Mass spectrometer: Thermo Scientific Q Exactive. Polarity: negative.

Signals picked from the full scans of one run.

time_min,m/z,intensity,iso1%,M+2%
6.26,132.930,3.4e4,-,-
6.27,159.887,1.9e5,-,-
6.27,286.974,7.7e4,-,-
6.27,164.984,4.8e4,-,-
6.27,163.882,3.9e4,-,-
6.27,182.893,3.5e4,-,-
6.27,200.023,2.9e4,-,-
6.28,159.939,1.6e5,-,-
6.28,161.936,6.4e4,-,-
6.28,145.971,5.3e4,-,-
6.28,117.929,4.6e4,-,-
6.29,220.996,7.0e4,-,-
6.29,130.931,6.3e4,-,-
6.29,161.884,4.5e4,-,-
6.29,119.077,3.8e4,-,-
6.29,219.007,3.7e4,-,-
6.29,223.127,3.6e4,-,-
6.29,191.020,3.2e4,-,-
6.30,124.984,1.4e5,-,-
6.30,182.920,1.3e5,-,-
6.30,135.971,7.5e4,-,-
6.30,154.942,3.6e4,-,-
6.30,158.941,3.4e4,-,-
6.30,105.046,3.1e4,-,-
6.31,123.947,6.1e4,-,-
6.31,193.065,6.0e4,-,-
6.31,135.030,4.9e4,-,-
6.31,142.925,3.8e4,-,-
6.32,188.056,1.3e5,-,-
6.32,168.013,8.8e4,-,-
6.32,172.958,5.2e4,-,-
6.32,165.040,4.5e4,-,-
6.32,201.983,4.0e4,-,-
6.32,98.949,3.7e4,-,-
6.32,159.030,3.3e4,-,-
6.33,116.044,6.3e4,-,-
6.33,72.009,5.6e4,-,-
6.33,235.974,4.3e4,-,-
6.33,118.993,4.2e4,-,-
6.33,158.082,3.9e4,-,-
6.33,86.025,3.5e4,-,-
6.33,248.973,3.0e4,-,-
6.34,103.040,2.6e5,-,-
6.34,177.077,1.4e5,-,-
6.34,123.858,8.7e4,-,-
6.34,125.855,6.6e4,-,-
6.34,112.999,3.9e4,-,-
6.34,413.053,3.1e4,-,-
6.34,120.987,3.1e4,-,-
6.34,247.119,3.1e4,-,-
6.34,100.926,3.0e4,-,-
6.34,275.114,2.9e4,-,-
6.35,309.068,9.0e4,-,-
6.35,203.092,6.8e4,-,-
6.35,352.945,6.5e4,-,-
6.35,213.015,5.5e4,-,-
6.35,153.031,3.1e4,-,-
6.36,236.971,1.0e5,-,-
6.36,141.894,4.0e4,-,-
6.36,391.071,3.5e4,-,-
6.36,101.072,3.4e4,-,-
6.36,229.108,3.2e4,-,-
6.37,161.082,7.1e4,-,-
6.37,148.950,5.9e4,-,-
6.37,273.008,3.5e4,-,-
6.37,163.040,3.3e4,-,-
6.37,179.056,3.2e4,-,-
6.37,135.929,3.0e4,-,-
6.37,271.228,3.0e4,-,-
6.37,169.050,2.9e4,-,-
6.37,275.150,2.9e4,-,-
6.38,259.119,1.1e5,-,-
6.38,160.061,2.9e4,-,-
6.38,234.976,2.6e5,-,-
6.38,143.046,1.4e5,-,-
6.38,149.046,3.9e4,-,-
6.38,191.092,3.6e4,-,-
6.39,99.926,2.4e5,-,-
6.39,99.009,1.9e5,-,-
6.39,156.912,1.7e5,-,-
6.39,230.039,1.4e5,-,-
6.39,157.871,1.3e5,-,-
6.39,116.035,9.8e4,-,-
6.39,146.059,5.8e4,-,-
6.39,167.016,5.0e4,-,-
6.39,183.005,3.9e4,-,-
6.39,269.889,3.7e4,-,-
6.40,143.915,2.0e5,-,-
6.40,139.897,1.1e5,-,-
6.40,331.050,5.0e4,-,-
6.40,313.113,3.6e4,-,-
6.40,125.043,3.3e4,-,-
6.40,150.948,2.9e4,-,-
6.41,110.025,4.5e4,-,-
6.41,228.068,3.9e4,-,-
6.41,126.020,3.6e4,-,-
6.41,181.927,3.4e4,-,-
6.42,159.066,2.6e5,-,-
6.42,133.051,1.2e5,-,-
6.42,117.060,1.0e5,-,-
6.42,145.117,7.2e4,-,-
6.42,130.051,6.4e4,-,-
6.42,141.895,4.8e4,-,-
6.42,89.941,3.2e4,-,-
6.44,136.862,2.0e5,-,-
6.44,179.919,1.1e5,-,-
6.44,232.975,6.7e4,-,-
6.44,141.036,5.0e4,-,-
6.44,203.930,5.0e4,-,-
6.44,164.035,4.0e4,-,-
6.44,97.041,3.9e4,-,-
6.44,76.012,3.3e4,-,-
6.44,144.030,3.2e4,-,-
6.44,218.006,1.9e5,-,-
6.44,184.919,1.5e5,-,-
6.44,159.869,1.2e5,-,-
6.44,123.946,9.6e4,-,-
6.44,125.945,7.1e4,-,-
6.44,123.859,6.5e4,-,-
6.44,181.917,6.0e4,-,-
6.44,116.980,5.6e4,-,-
6.44,125.036,4.5e4,-,-
6.44,102.020,4.0e4,-,-
6.44,249.840,3.3e4,-,-
6.44,125.097,3.2e4,-,-
6.44,160.907,3.1e4,-,-
6.45,147.030,2.6e5,-,-
6.45,215.092,1.0e5,-,-
6.45,167.044,8.9e4,-,-
6.45,289.039,5.1e4,-,-
6.45,106.041,4.6e4,-,-
6.45,119.077,4.2e4,-,-
6.45,271.888,4.0e4,-,-
6.46,157.872,2.6e5,-,-
6.46,174.992,2.4e5,-,-
6.46,138.860,1.5e5,-,-
6.46,249.047,8.5e4,-,-
6.46,154.942,4.0e4,-,-
6.46,212.093,3.5e4,-,-
6.47,92.975,1.9e5,-,-
6.47,256.995,4.8e4,-,-
6.47,152.986,4.8e4,-,-
6.48,225.796,6.8e4,-,-
6.48,124.007,6.6e4,-,-
6.48,144.030,3.9e4,-,-
6.48,163.908,3.5e4,-,-
6.49,186.038,1.7e5,-,-
6.49,243.124,5.3e4,-,-
6.49,139.904,3.1e4,-,-
6.50,179.035,3.0e4,-,-
6.51,201.113,7.9e4,-,-
6.51,162.960,6.7e4,-,-
6.51,137.905,6.7e4,-,-
6.51,181.014,6.2e4,-,-
6.51,105.039,6.0e4,-,-
6.51,183.898,5.7e4,-,-
6.51,310.935,3.7e4,-,-
6.51,246.005,3.3e4,-,-
6.52,83.049,5.6e4,-,-
6.54,144.958,1.0e5,-,-
6.54,83.001,5.1e4,-,-
6.54,122.025,4.1e4,-,-
6.55,202.072,4.0e4,-,-
6.55,188.939,2.9e4,-,-
6.56,227.937,1.5e5,-,-
6.56,189.013,1.1e5,-,-
6.56,134.895,3.1e4,-,-
6.57,166.996,6.1e4,-,-
6.57,248.999,3.6e4,-,-
6.57,154.942,3.6e4,-,-
6.58,228.932,4.9e4,-,-
6.58,105.019,4.5e4,-,-
6.59,96.046,8.9e4,-,-
6.59,128.940,4.9e4,-,-
6.59,118.993,3.5e4,-,-
6.60,140.036,9.7e4,-,-
6.60,94.030,7.6e4,-,-
6.60,184.025,6.0e4,-,-
6.60,217.108,5.3e4,-,-
6.60,182.009,5.2e4,-,-
6.62,122.025,4.4e4,-,-
6.62,208.020,2.9e4,-,-
6.65,187.097,2.0e5,11,-
6.67,201.077,7.8e4,-,-
6.68,173.082,9.1e4,-,-
6.69,123.858,7.6e4,-,-
6.69,83.001,5.6e4,-,-
6.69,132.965,3.4e4,-,-
6.70,144.975,3.8e4,-,-
6.71,182.922,8.9e4,-,-
6.71,121.032,6.1e4,-,-
6.71,253.009,3.1e4,-,-
6.72,71.014,2.2e5,-,-
6.72,125.945,6.4e4,-,-
6.72,348.087,5.0e4,-,-
6.73,123.858,7.7e4,-,-
6.73,125.855,6.0e4,-,-
6.73,83.001,4.8e4,-,-
6.74,317.120,2.0e5,13,-
6.74,83.049,5.0e4,-,-
